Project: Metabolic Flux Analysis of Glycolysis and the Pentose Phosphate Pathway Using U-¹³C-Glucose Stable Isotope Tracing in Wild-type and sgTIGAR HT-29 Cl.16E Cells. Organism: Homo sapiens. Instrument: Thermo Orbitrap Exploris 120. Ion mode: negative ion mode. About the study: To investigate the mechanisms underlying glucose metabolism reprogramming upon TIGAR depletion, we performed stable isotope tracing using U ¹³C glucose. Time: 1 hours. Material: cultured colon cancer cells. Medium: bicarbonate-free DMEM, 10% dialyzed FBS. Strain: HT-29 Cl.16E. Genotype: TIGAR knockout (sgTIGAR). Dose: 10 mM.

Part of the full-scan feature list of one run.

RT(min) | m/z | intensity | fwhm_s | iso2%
3.08 | 253.1446 | 2.3e5 | 6 | -
3.09 | 116.9286 | 5.1e5 | 4 | -
3.09 | 160.0615 | 5.0e5 | 2 | -
3.09 | 209.1547 | 4.1e5 | 6 | -
3.09 | 74.0248 | 2.8e5 | 6 | -
3.09 | 419.1388 | 2.5e5 | 4 | -
3.09 | 88.0404 | 2.0e5 | 8 | -
3.09 | 337.1358 | 1.8e5 | 4 | -
3.09 | 255.1326 | 1.3e6 | 4 | -
3.09 | 274.0609 | 2.6e5 | 5 | -
3.09 | 117.0751 | 1.7e6 | 1 | -
3.09 | 258.0833 | 4.2e5 | 5 | -
3.09 | 174.0303 | 3.3e5 | 4 | -
3.09 | 146.0459 | 3.0e5 | 2 | -
3.09 | 501.1419 | 2.1e5 | 4 | -
3.10 | 139.9846 | 4.6e5 | 3 | -
3.10 | 119.9470 | 3.9e5 | 3 | -
3.10 | 362.0809 | 3.5e5 | 6 | -
3.10 | 92.0345 | 1.6e6 | 1 | -
3.10 | 201.0493 | 5.7e5 | 5 | -
3.10 | 444.0840 | 3.0e5 | 6 | -
3.10 | 280.0779 | 2.3e5 | 6 | -
3.11 | 128.0354 | 3.4e5 | 5 | -
3.11 | 158.9391 | 2.5e5 | 10 | -
3.12 | 164.0717 | 2.9e5 | 7 | -
3.12 | 92.0345 | 1.2e6 | 7 | -
3.14 | 112.0517 | 3.4e5 | 14 | -
3.14 | 130.0510 | 2.0e5 | 2 | -
3.15 | 119.9470 | 4.4e5 | 3 | -
3.15 | 119.0350 | 2.1e5 | 2 | -
3.15 | 209.0238 | 1.7e5 | 2 | -
3.16 | 168.9894 | 2.2e5 | 9 | -
3.17 | 119.9470 | 4.6e5 | 1 | -
3.17 | 116.9725 | 3.6e5 | 18 | -
3.18 | 87.0451 | 9.4e5 | 2 | 26
3.18 | 189.0404 | 2.1e5 | 2 | -
3.19 | 514.6730 | 2.4e5 | 16 | -
3.19 | 134.8947 | 4.6e5 | 9 | -
3.19 | 168.9893 | 2.4e5 | 4 | -
3.21 | 119.9470 | 6.5e5 | 3 | -
3.21 | 154.9474 | 2.4e5 | 7 | -
3.21 | 116.0626 | 2.1e5 | 1 | -
3.21 | 116.9286 | 6.6e5 | 8 | -
3.21 | 184.0323 | 5.9e5 | 1 | -
3.21 | 172.9579 | 3.1e5 | 1 | -
3.21 | 232.9247 | 2.3e5 | 1 | -
3.22 | 116.0628 | 4.5e5 | 1 | -
3.23 | 164.0717 | 2.4e5 | 5 | -
3.23 | 199.0336 | 3.7e5 | 2 | -
3.23 | 134.8947 | 2.7e5 | 4 | -
3.23 | 172.0147 | 2.3e5 | 3 | -
3.24 | 115.0596 | 9.4e5 | 1 | -
3.25 | 196.0591 | 1.5e6 | 2 | -
3.25 | 209.0238 | 2.8e5 | 2 | -
3.25 | 199.0336 | 3.7e5 | 2 | -
3.25 | 119.0350 | 2.3e5 | 2 | -
3.25 | 130.0510 | 1.7e5 | 6 | -
3.26 | 130.0874 | 1.1e6 | 4 | -
3.26 | 128.0354 | 3.1e5 | 10 | -
3.26 | 181.0717 | 4.1e5 | 1 | -
3.26 | 121.0295 | 2.2e5 | 2 | -
3.27 | 251.1013 | 4.6e5 | 5 | -
3.27 | 256.0677 | 4.0e5 | 5 | 15
3.27 | 88.0404 | 2.0e5 | 7 | -
3.27 | 278.0622 | 2.0e5 | 5 | -
3.27 | 74.0248 | 1.8e5 | 6 | -
3.27 | 119.0350 | 5.6e5 | 2 | -
3.27 | 360.0653 | 3.5e5 | 6 | -
3.27 | 442.0683 | 2.8e5 | 6 | -
3.27 | 164.0717 | 2.7e5 | 2 | -
3.28 | 115.0594 | 1.1e6 | 2 | 10
3.28 | 272.0453 | 1.9e5 | 5 | -
3.28 | 116.9286 | 4.9e5 | 2 | -
3.28 | 121.0295 | 3.6e5 | 3 | -
3.28 | 165.0193 | 3.1e5 | 4 | -
3.28 | 203.0230 | 2.5e5 | 4 | -
3.30 | 180.0666 | 6.5e5 | 1 | -
3.30 | 134.8947 | 3.1e5 | 7 | -
3.30 | 329.0942 | 2.0e5 | 8 | -
3.31 | 119.9470 | 3.6e5 | 3 | -
3.31 | 163.0400 | 2.2e5 | 1 | -
3.31 | 142.0203 | 1.9e5 | 34 | -
3.32 | 189.0405 | 1.2e6 | 2 | -
3.32 | 202.0485 | 1.1e6 | 1 | -
3.32 | 116.9286 | 5.5e5 | 2 | -
3.32 | 129.0194 | 3.2e5 | 2 | -
3.33 | 203.0231 | 3.1e5 | 6 | -
3.33 | 366.0546 | 5.4e5 | 6 | -
3.33 | 112.0517 | 3.3e5 | 9 | -
3.33 | 300.0256 | 2.7e5 | 5 | -
3.33 | 344.0986 | 2.0e5 | 3 | -
3.34 | 130.0874 | 1.1e6 | 3 | -
3.34 | 284.0517 | 1.0e6 | 6 | -
3.34 | 146.0459 | 7.3e5 | 2 | -
3.34 | 119.0503 | 7.0e5 | 1 | -
3.34 | 88.0404 | 2.0e5 | 7 | -
3.34 | 202.0485 | 1.7e6 | 1 | -
3.34 | 116.9286 | 7.0e5 | 2 | -
3.34 | 128.0354 | 3.5e5 | 6 | -
3.34 | 443.0602 | 2.7e5 | 4 | -
3.34 | 126.9050 | 1.9e5 | 4 | -
3.35 | 238.0252 | 1.2e6 | 4 | -
3.35 | 85.0043 | 1.0e6 | 1 | -
3.35 | 93.0346 | 6.2e5 | 2 | -
3.35 | 624.1345 | 2.1e5 | 3 | -
3.35 | 74.0247 | 2.1e5 | 2 | -
3.35 | 690.1643 | 2.0e5 | 3 | -
3.35 | 399.0963 | 1.0e6 | 2 | 10
3.35 | 421.0783 | 8.1e5 | 3 | 11
3.35 | 427.0862 | 4.7e5 | 4 | -
3.35 | 102.0197 | 4.7e5 | 2 | -
3.35 | 468.1000 | 4.0e5 | 3 | -
3.35 | 218.0225 | 3.1e5 | 4 | -
3.35 | 194.9059 | 2.7e5 | 6 | -
3.35 | 789.2357 | 2.5e5 | 2 | -
3.35 | 463.0630 | 2.0e5 | 4 | -
3.35 | 136.0768 | 2.0e5 | 3 | -
3.36 | 262.0697 | 1.8e6 | 5 | -
3.36 | 119.0503 | 9.4e5 | 2 | -
3.36 | 608.1604 | 5.9e5 | 3 | 10
3.36 | 586.1784 | 4.7e5 | 2 | -
3.36 | 203.0866 | 4.3e5 | 4 | -
3.36 | 487.1075 | 3.4e5 | 4 | -
3.36 | 441.0810 | 3.0e5 | 3 | 33
3.36 | 349.1016 | 2.7e5 | 3 | -
3.36 | 322.0783 | 2.7e5 | 4 | -
3.36 | 281.0181 | 2.5e5 | 3 | -
3.36 | 134.0472 | 2.4e5 | 26 | -
3.36 | 509.0894 | 2.3e5 | 4 | -
3.36 | 811.2169 | 2.1e5 | 2 | -
3.36 | 72.0091 | 2.0e5 | 3 | -
3.36 | 644.1371 | 1.8e5 | 2 | 30
3.36 | 630.1426 | 1.7e5 | 3 | -
3.36 | 146.0459 | 1.1e6 | 2 | -
3.36 | 231.0235 | 8.3e5 | 3 | -
3.36 | 240.0223 | 3.6e5 | 4 | -
3.37 | 116.0717 | 1.8e6 | 2 | -
3.37 | 202.0485 | 1.7e6 | 2 | -
3.37 | 116.9286 | 6.8e5 | 1 | -
3.37 | 202.0788 | 6.8e5 | 5 | -
3.37 | 362.1456 | 6.3e5 | 3 | -
3.37 | 102.0197 | 5.7e5 | 1 | -
3.37 | 344.0601 | 1.8e5 | 5 | -
3.37 | 229.1346 | 1.0e6 | 6 | -
3.37 | 576.1398 | 2.7e5 | 3 | -
3.37 | 373.0839 | 2.1e5 | 3 | -
3.37 | 101.0244 | 2.0e5 | 5 | -
3.37 | 273.1245 | 2.6e5 | 7 | -
3.37 | 168.9894 | 2.2e5 | 11 | -
3.38 | 370.1401 | 7.5e5 | 2 | 53
3.38 | 369.1209 | 2.5e5 | 2 | -
3.39 | 375.1410 | 8.5e5 | 2 | -
3.39 | 448.0578 | 3.4e5 | 7 | -
3.39 | 374.1446 | 2.4e5 | 2 | -
3.39 | 116.9286 | 6.8e5 | 5 | -
3.39 | 116.9725 | 2.3e5 | 2 | -
3.40 | 201.0255 | 1.9e6 | 15 | 15
3.40 | 116.0717 | 1.4e6 | 2 | -
3.40 | 530.0609 | 2.2e5 | 3 | -
3.41 | 387.0262 | 2.6e5 | 3 | -
3.41 | 202.0263 | 2.5e5 | 15 | -
3.41 | 305.0231 | 4.0e5 | 3 | -
3.41 | 223.0200 | 2.7e5 | 3 | -
3.42 | 143.9915 | 4.3e5 | 3 | -
3.42 | 283.0286 | 2.2e5 | 4 | -
3.42 | 128.0353 | 3.0e5 | 2 | -
3.43 | 116.9725 | 4.4e5 | 2 | -
3.43 | 94.9250 | 3.6e5 | 1 | -
3.43 | 119.9470 | 1.3e6 | 2 | -
3.43 | 116.0717 | 1.2e6 | 2 | -
3.43 | 121.9441 | 4.9e5 | 2 | -
3.44 | 255.8221 | 5.8e5 | 1 | -
3.44 | 219.8454 | 5.6e5 | 2 | -
3.44 | 257.8192 | 5.0e5 | 1 | -
3.44 | 221.8424 | 3.3e5 | 1 | -
3.44 | 309.9412 | 2.6e5 | 1 | -
3.44 | 144.8664 | 2.3e5 | 1 | -
3.44 | 184.9273 | 1.1e6 | 1 | -
3.44 | 157.9082 | 1.1e6 | 2 | 24
3.44 | 128.0353 | 1.0e6 | 1 | -
3.44 | 130.0874 | 9.6e5 | 3 | -
3.44 | 181.0718 | 6.2e5 | 1 | -
3.44 | 285.0015 | 6.0e5 | 2 | -
3.44 | 128.8923 | 5.6e5 | 1 | -
3.44 | 183.9309 | 3.2e5 | 1 | -
3.44 | 80.9168 | 1.9e5 | 5 | -
3.45 | 268.8009 | 1.5e6 | 1 | -
3.45 | 217.0484 | 1.2e6 | 2 | -
3.45 | 153.8686 | 1.0e6 | 2 | -
3.45 | 266.8039 | 9.6e5 | 1 | -
3.45 | 155.8656 | 7.4e5 | 1 | -
3.45 | 170.8333 | 7.1e5 | 2 | -
3.45 | 168.8362 | 5.3e5 | 1 | -
3.45 | 150.8867 | 4.9e5 | 1 | -
3.45 | 105.0379 | 4.8e5 | 2 | -
3.45 | 201.8020 | 4.0e5 | 1 | -
3.45 | 172.8301 | 3.8e5 | 1 | -
3.45 | 502.6324 | 3.5e5 | 1 | -
3.45 | 112.0517 | 3.1e5 | 2 | -
3.45 | 562.5881 | 3.0e5 | 1 | -
3.45 | 212.8394 | 3.0e5 | 1 | -
3.45 | 576.5651 | 2.9e5 | 1 | -
3.45 | 71.0139 | 2.8e5 | 3 | -
3.45 | 326.7596 | 2.8e5 | 1 | -
3.45 | 518.6064 | 2.6e5 | 1 | -
3.45 | 560.5912 | 2.4e5 | 1 | -
3.45 | 504.6295 | 2.2e5 | 1 | -
3.45 | 500.6355 | 2.1e5 | 1 | -
3.45 | 328.7566 | 2.1e5 | 2 | -
3.45 | 578.5620 | 2.1e5 | 1 | -
3.45 | 275.9865 | 2.0e5 | 1 | -
3.45 | 174.8291 | 2.0e5 | 1 | -
3.45 | 126.9050 | 2.0e5 | 2 | -
3.45 | 442.6766 | 1.9e5 | 1 | -
3.45 | 516.6093 | 1.9e5 | 1 | -
3.45 | 558.5940 | 1.8e5 | 1 | -
3.45 | 812.3936 | 1.7e5 | 2 | -
3.45 | 74.0239 | 1.2e6 | 1 | -
3.45 | 185.0762 | 1.2e6 | 2 | -
3.45 | 270.7980 | 1.1e6 | 1 | -
3.45 | 132.9002 | 8.2e5 | 1 | -
3.45 | 118.0412 | 8.2e5 | 2 | -
3.45 | 164.8361 | 8.2e5 | 1 | -
3.45 | 137.8919 | 6.3e5 | 1 | -
3.45 | 210.8423 | 6.0e5 | 1 | -
3.45 | 219.0456 | 5.2e5 | 2 | -
3.45 | 208.8453 | 5.2e5 | 1 | -
3.45 | 152.8837 | 5.1e5 | 1 | -
3.45 | 123.0484 | 5.0e5 | 2 | -
3.45 | 89.0429 | 4.0e5 | 2 | -
3.45 | 272.7951 | 3.6e5 | 1 | -
3.45 | 273.9894 | 3.4e5 | 1 | -
3.45 | 444.6737 | 2.8e5 | 1 | -
3.45 | 211.0726 | 2.7e5 | 2 | -
3.45 | 284.7749 | 2.7e5 | 1 | -
3.45 | 113.0245 | 2.6e5 | 2 | -
3.45 | 460.6479 | 2.3e5 | 1 | -
3.45 | 245.0433 | 2.2e5 | 2 | -
3.45 | 119.0350 | 2.1e5 | 2 | -
3.45 | 158.8467 | 2.0e5 | 1 | -
3.45 | 458.6507 | 2.0e5 | 1 | -
3.45 | 126.0197 | 2.0e5 | 1 | -
3.45 | 520.6034 | 1.9e5 | 1 | -
3.45 | 138.8901 | 1.9e5 | 1 | -
3.45 | 446.6707 | 1.9e5 | 1 | -
3.45 | 286.7720 | 1.9e5 | 1 | -
3.45 | 154.8808 | 1.9e5 | 1 | -
3.45 | 258.1095 | 1.8e5 | 1 | -
3.46 | 325.0266 | 1.7e6 | 1 | 36
3.46 | 166.8348 | 1.6e6 | 1 | -
3.46 | 166.8366 | 1.3e6 | 1 | -
3.46 | 372.1289 | 1.3e6 | 1 | -
3.46 | 378.1420 | 1.0e6 | 1 | -
3.46 | 168.8320 | 9.4e5 | 1 | -
3.46 | 222.0466 | 9.3e5 | 3 | -
3.46 | 164.8378 | 9.2e5 | 1 | -
3.46 | 288.0536 | 9.1e5 | 1 | -
3.46 | 367.1053 | 8.8e5 | 1 | -
3.46 | 283.0298 | 7.5e5 | 1 | -
3.46 | 96.9221 | 6.4e5 | 1 | -
3.46 | 194.9059 | 4.5e5 | 2 | -
3.46 | 167.0657 | 4.3e5 | 2 | -
3.46 | 381.1497 | 3.2e5 | 1 | -
3.46 | 346.9317 | 2.8e5 | 1 | -
3.46 | 225.0542 | 2.7e5 | 2 | -
3.46 | 372.1219 | 2.5e5 | 1 | -
3.46 | 178.8588 | 2.1e5 | 3 | -
3.46 | 169.8315 | 2.1e5 | 2 | -
3.46 | 319.0065 | 4.1e5 | 1 | -
3.46 | 324.0302 | 3.9e5 | 1 | -
3.46 | 78.9590 | 3.1e5 | 1 | -
3.46 | 282.0334 | 1.8e5 | 2 | -
3.46 | 160.8421 | 1.8e6 | 2 | -
3.46 | 87.9726 | 2.1e5 | 4 | -
3.46 | 874.6725 | 2.0e5 | 1 | -
3.48 | 836.6736 | 2.4e5 | 2 | -
3.48 | 695.3324 | 1.8e5 | 6 | -
3.48 | 136.8631 | 2.1e5 | 1 | -
3.49 | 82.9541 | 5.8e5 | 1 | -
3.49 | 140.9759 | 3.4e5 | 9 | -
3.49 | 872.6756 | 1.9e5 | 2 | -
3.50 | 839.3367 | 2.0e5 | 3 | -
3.50 | 837.0073 | 2.3e5 | 3 | -
3.51 | 99.9258 | 9.9e5 | 4 | -
3.51 | 82.0298 | 2.2e5 | 4 | -
3.51 | 129.0324 | 5.7e5 | 4 | -
3.51 | 694.6670 | 1.8e5 | 4 | -
3.51 | 128.8921 | 1.8e6 | 2 | -
3.51 | 82.9541 | 1.2e6 | 2 | -
3.52 | 132.0487 | 2.1e5 | 6 | -
3.52 | 72.9431 | 1.9e5 | 9 | -
3.52 | 221.9580 | 2.5e5 | 5 | -
3.52 | 874.0070 | 1.9e5 | 2 | -
3.53 | 160.8420 | 1.6e6 | 2 | 83
3.53 | 99.9258 | 1.1e6 | 3 | -
3.53 | 209.1547 | 2.7e5 | 15 | -
3.53 | 223.9552 | 2.4e5 | 4 | -
3.53 | 693.3354 | 1.8e5 | 7 | -
3.53 | 840.0033 | 1.8e5 | 5 | -
3.53 | 318.9798 | 2.0e5 | 10 | -
3.53 | 696.6640 | 1.9e5 | 7 | -
3.53 | 178.8586 | 1.9e5 | 3 | -
3.54 | 142.9729 | 3.5e5 | 9 | -
3.54 | 126.0310 | 3.2e5 | 8 | -
3.54 | 307.1122 | 2.8e5 | 9 | -
3.54 | 193.9790 | 2.1e5 | 9 | -
3.54 | 695.9984 | 2.0e5 | 5 | -
3.54 | 82.9541 | 1.5e6 | 2 | -
3.54 | 134.8661 | 6.1e5 | 8 | -
3.54 | 136.8632 | 4.9e5 | 6 | -
3.54 | 192.0336 | 2.8e5 | 4 | -
3.55 | 88.0404 | 6.9e5 | 6 | -
3.55 | 130.0420 | 6.8e5 | 7 | -
3.55 | 120.0316 | 2.7e5 | 18 | -
3.55 | 730.0018 | 1.8e5 | 3 | -
3.55 | 80.9652 | 4.4e5 | 2 | -
3.55 | 168.9894 | 4.0e5 | 6 | -
3.55 | 117.0194 | 4.0e5 | 8 | -
3.55 | 195.9761 | 3.0e5 | 9 | -
3.55 | 132.8679 | 1.6e6 | 5 | -
3.55 | 134.8648 | 8.6e5 | 8 | -
3.55 | 78.9590 | 7.3e5 | 7 | -
3.55 | 836.0091 | 3.2e5 | 6 | -
3.55 | 133.0142 | 3.0e5 | 9 | -
3.56 | 116.0353 | 1.5e6 | 1 | -
3.56 | 131.8900 | 3.7e5 | 4 | -
3.56 | 838.6712 | 1.7e5 | 3 | -
3.56 | 155.9111 | 7.4e5 | 2 | -
3.56 | 220.0931 | 5.7e5 | 3 | -
3.56 | 148.0522 | 1.9e5 | 2 | -
3.56 | 87.9726 | 1.8e5 | 4 | -
3.57 | 162.8391 | 1.6e6 | 2 | -
3.57 | 838.0056 | 2.8e5 | 4 | -
3.57 | 481.9772 | 3.0e5 | 11 | -
3.57 | 145.0619 | 2.2e5 | 7 | -
3.57 | 258.9210 | 2.1e5 | 4 | -
3.57 | 134.8972 | 1.8e5 | 3 | -
3.58 | 102.0197 | 4.6e5 | 4 | -
3.58 | 282.0334 | 1.9e5 | 5 | -
3.58 | 114.0561 | 1.0e6 | 5 | -
3.58 | 98.0248 | 7.1e5 | 3 | -
3.58 | 198.9543 | 5.6e5 | 6 | -
3.58 | 182.8566 | 2.1e5 | 5 | -
3.58 | 221.0465 | 2.1e5 | 4 | -
3.59 | 155.9111 | 1.7e6 | 1 | -
3.59 | 104.0353 | 6.2e5 | 2 | -
3.59 | 84.0455 | 4.5e5 | 4 | -
3.59 | 142.0510 | 3.4e5 | 9 | -
3.59 | 72.0455 | 3.3e5 | 2 | -
3.59 | 100.0404 | 2.6e5 | 9 | -
3.59 | 258.1095 | 2.4e5 | 2 | -
3.59 | 118.9926 | 2.3e5 | 5 | -
3.59 | 224.0403 | 1.8e5 | 2 | -
3.59 | 265.0193 | 1.8e5 | 5 | -
3.59 | 135.8948 | 1.2e6 | 2 | -
3.59 | 271.0394 | 5.5e5 | 6 | -
3.59 | 276.9316 | 4.8e5 | 5 | -
3.59 | 314.1360 | 4.1e5 | 2 | -
3.59 | 219.1067 | 2.6e5 | 9 | -
3.59 | 324.0235 | 1.7e5 | 4 | -
3.60 | 96.9696 | 9.2e5 | 7 | -
3.60 | 283.0298 | 8.5e5 | 5 | -
3.60 | 85.0043 | 5.6e5 | 10 | -
3.60 | 158.9391 | 5.2e5 | 5 | -
3.60 | 176.8593 | 2.1e5 | 2 | -
3.60 | 308.1158 | 1.9e5 | 2 | -
3.60 | 194.9058 | 8.9e5 | 2 | -
3.60 | 288.0536 | 7.8e5 | 5 | -
3.60 | 319.0065 | 7.7e5 | 5 | 36
3.60 | 324.0303 | 7.0e5 | 6 | -
3.60 | 146.8668 | 3.6e5 | 8 | -
3.60 | 211.0726 | 3.1e5 | 8 | -
3.60 | 227.0221 | 2.7e5 | 3 | -
3.60 | 447.1622 | 4.9e5 | 2 | -
3.60 | 144.8697 | 3.6e5 | 6 | -
3.60 | 290.0497 | 2.7e5 | 3 | -
3.60 | 519.0958 | 2.5e5 | 2 | -
3.60 | 221.0602 | 2.2e5 | 5 | -
3.60 | 229.1346 | 1.8e5 | 4 | -
3.60 | 446.1659 | 1.7e5 | 2 | -
3.60 | 331.0970 | 1.7e5 | 4 | -
3.61 | 96.9221 | 9.6e5 | 5 | -
3.61 | 483.1192 | 5.0e5 | 3 | -
3.61 | 477.0990 | 3.9e5 | 2 | -
3.61 | 177.8600 | 3.5e5 | 6 | -
3.61 | 318.0101 | 2.0e5 | 2 | -
3.61 | 154.9157 | 1.7e5 | 4 | -
3.61 | 132.8864 | 1.4e6 | 2 | 19
3.61 | 141.0169 | 8.9e5 | 2 | -
3.61 | 367.0272 | 6.8e5 | 2 | -
3.61 | 180.8595 | 6.3e5 | 6 | -
3.61 | 118.0510 | 4.8e5 | 10 | -
3.61 | 114.9207 | 4.4e5 | 7 | -
3.61 | 378.1421 | 4.1e5 | 3 | -
3.61 | 191.0197 | 3.8e5 | 6 | -
3.61 | 174.8609 | 3.7e5 | 6 | -
3.61 | 130.0510 | 3.4e5 | 7 | -
3.61 | 366.0307 | 2.4e5 | 1 | -
3.61 | 111.0088 | 1.7e5 | 5 | -
3.62 | 166.8366 | 1.5e6 | 4 | -
